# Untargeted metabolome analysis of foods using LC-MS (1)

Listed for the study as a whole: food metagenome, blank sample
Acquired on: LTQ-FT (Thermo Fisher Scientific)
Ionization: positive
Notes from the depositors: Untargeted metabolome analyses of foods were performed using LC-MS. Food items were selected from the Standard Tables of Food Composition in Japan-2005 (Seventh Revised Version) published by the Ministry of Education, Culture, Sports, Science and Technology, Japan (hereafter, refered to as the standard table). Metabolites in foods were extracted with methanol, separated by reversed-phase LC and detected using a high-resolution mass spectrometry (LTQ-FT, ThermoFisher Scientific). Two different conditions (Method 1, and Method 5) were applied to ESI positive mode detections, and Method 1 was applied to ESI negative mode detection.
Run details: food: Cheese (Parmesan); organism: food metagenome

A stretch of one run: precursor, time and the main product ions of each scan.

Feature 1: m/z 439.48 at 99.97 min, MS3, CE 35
mz,intensity
183.3550,14
187.1195,39
200.9876,13
205.2348,12
211.1706,9
269.5602,8
278.8651,21
295.1856,36
313.2125,25
423.5758,100

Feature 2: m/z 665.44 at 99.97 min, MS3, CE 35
mz,intensity
497.2630,5
552.3438,31
553.3659,46
607.5890,5
608.4324,23
609.4932,100

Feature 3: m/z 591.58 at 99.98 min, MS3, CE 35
mz,intensity
211.3041,14
217.3532,17
235.3138,14
245.3499,23
252.7658,36
253.4608,100
265.4984,23
271.0133,34
281.3870,20
499.6739,17

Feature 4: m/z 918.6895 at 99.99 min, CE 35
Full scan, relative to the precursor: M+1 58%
mz,intensity
549.5048,33
577.6025,37
579.5962,27
585.5505,36
595.1415,35
638.4406,31
667.6697,100
706.8640,29
901.5771,46
902.3010,56

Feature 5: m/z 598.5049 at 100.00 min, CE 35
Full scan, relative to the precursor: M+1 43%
mz,intensity
299.2051,80
327.3223,26
355.3262,13
381.3801,13
409.3716,19
411.4114,12
437.4357,42
465.4796,100
581.4432,25

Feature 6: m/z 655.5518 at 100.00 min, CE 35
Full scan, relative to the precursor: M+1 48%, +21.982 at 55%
mz,intensity
203.1086,13
233.2128,14
281.9682,11
402.8184,13
437.0460,15
549.5741,25
559.4221,12
628.9496,13
636.6829,35
637.6494,100

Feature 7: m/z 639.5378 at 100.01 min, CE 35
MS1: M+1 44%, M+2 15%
mz,intensity
411.5014,25
429.2542,5
439.4727,18
457.3620,5
467.5049,100
484.5555,3
485.2139,27

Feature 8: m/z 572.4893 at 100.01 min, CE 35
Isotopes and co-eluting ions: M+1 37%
mz,intensity
299.2145,44
300.2346,8
327.2919,55
328.3779,9
355.3342,11
383.3964,24
411.3610,32
439.4182,100
440.5245,27
467.5281,12

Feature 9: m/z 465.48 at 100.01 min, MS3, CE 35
mz,intensity
131.2141,29
149.0464,21
152.9649,58
155.1510,28
183.2619,22
201.1393,27
237.3731,24
247.4212,23
265.3882,100
391.3895,21

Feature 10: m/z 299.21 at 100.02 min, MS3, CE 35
mz,intensity
98.8948,53
108.9196,12
126.9269,100
155.1526,9
281.2557,4

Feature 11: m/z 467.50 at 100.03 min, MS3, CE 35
mz,intensity
155.0247,12
215.1188,41
233.1109,18
253.3597,2
295.2152,9
312.8465,4
313.4870,4
451.5222,100

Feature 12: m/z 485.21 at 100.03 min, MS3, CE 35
mz,intensity
176.5338,44
467.5735,100

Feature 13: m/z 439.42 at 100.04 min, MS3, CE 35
mz,intensity
127.1347,24
137.0498,25
155.0105,100
165.2579,8
193.2567,8
209.8016,9
211.0401,74
239.2200,77
257.6018,7
285.6119,11

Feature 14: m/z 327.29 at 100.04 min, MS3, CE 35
mz,intensity
109.1966,21
137.1602,20
155.0348,100
183.1128,28

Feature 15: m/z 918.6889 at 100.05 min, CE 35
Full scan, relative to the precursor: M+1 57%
mz,intensity
339.3556,38
353.3656,37
391.0808,22
465.3635,28
496.9448,23
576.5116,24
664.5449,31
739.5696,23
802.5796,40
902.3629,100

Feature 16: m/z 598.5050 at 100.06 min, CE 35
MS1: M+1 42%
mz,intensity
299.2177,71
327.3268,27
353.3053,9
355.4094,11
381.4090,21
411.4734,10
437.4434,53
465.5139,100
581.0721,14
581.6978,15

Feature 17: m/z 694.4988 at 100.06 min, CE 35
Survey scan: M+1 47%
mz,intensity
607.3326,7
663.3954,100

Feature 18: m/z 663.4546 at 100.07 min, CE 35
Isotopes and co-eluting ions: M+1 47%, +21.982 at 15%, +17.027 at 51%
mz,intensity
495.3840,5
551.4365,52
607.3439,100

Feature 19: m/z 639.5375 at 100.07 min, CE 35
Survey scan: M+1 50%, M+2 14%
mz,intensity
411.3920,34
429.1381,12
439.4484,5
456.9683,4
467.5501,100
484.6650,9
485.3082,32

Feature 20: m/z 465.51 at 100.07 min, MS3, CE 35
mz,intensity
138.8267,8
154.9085,13
165.1276,15
173.3279,17
237.0198,25
247.4337,9
257.2439,18
265.2133,100
280.4193,23
346.1111,11

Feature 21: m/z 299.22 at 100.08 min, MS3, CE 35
mz,intensity
98.8702,34
107.0846,3
109.1610,9
126.8331,100
145.3370,11

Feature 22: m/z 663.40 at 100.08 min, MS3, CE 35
mz,intensity
495.3442,5
551.2972,51
607.3488,100

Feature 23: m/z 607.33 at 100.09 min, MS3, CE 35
mz,intensity
350.6144,2
495.3761,28
551.3597,100

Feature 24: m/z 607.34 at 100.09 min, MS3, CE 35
mz,intensity
495.3892,27
551.3863,100

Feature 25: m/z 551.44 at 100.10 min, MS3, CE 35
mz,intensity
439.3840,4
495.3084,100

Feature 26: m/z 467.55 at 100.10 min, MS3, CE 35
mz,intensity
154.8983,13
215.1778,67
233.0722,15
245.0101,2
271.2151,2
279.1610,5
295.2224,15
313.1956,11
411.4830,3
451.4899,100

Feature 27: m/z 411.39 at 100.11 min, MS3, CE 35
mz,intensity
159.0455,32
177.1224,14
177.8857,5
211.1334,6
213.1943,5
295.2196,30
313.1879,24
330.9077,5
368.4557,6
395.3708,100

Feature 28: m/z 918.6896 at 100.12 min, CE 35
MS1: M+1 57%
mz,intensity
578.7259,24
667.9115,29
668.5953,21
786.1708,20
820.6309,30
824.2543,21
830.7670,25
850.9516,27
901.9804,72
902.9546,100

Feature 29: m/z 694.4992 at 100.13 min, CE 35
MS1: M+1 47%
mz,intensity
607.4413,6
663.4000,100

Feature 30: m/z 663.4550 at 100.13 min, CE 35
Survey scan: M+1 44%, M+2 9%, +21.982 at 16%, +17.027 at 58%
mz,intensity
495.3469,7
551.3423,50
607.3718,100
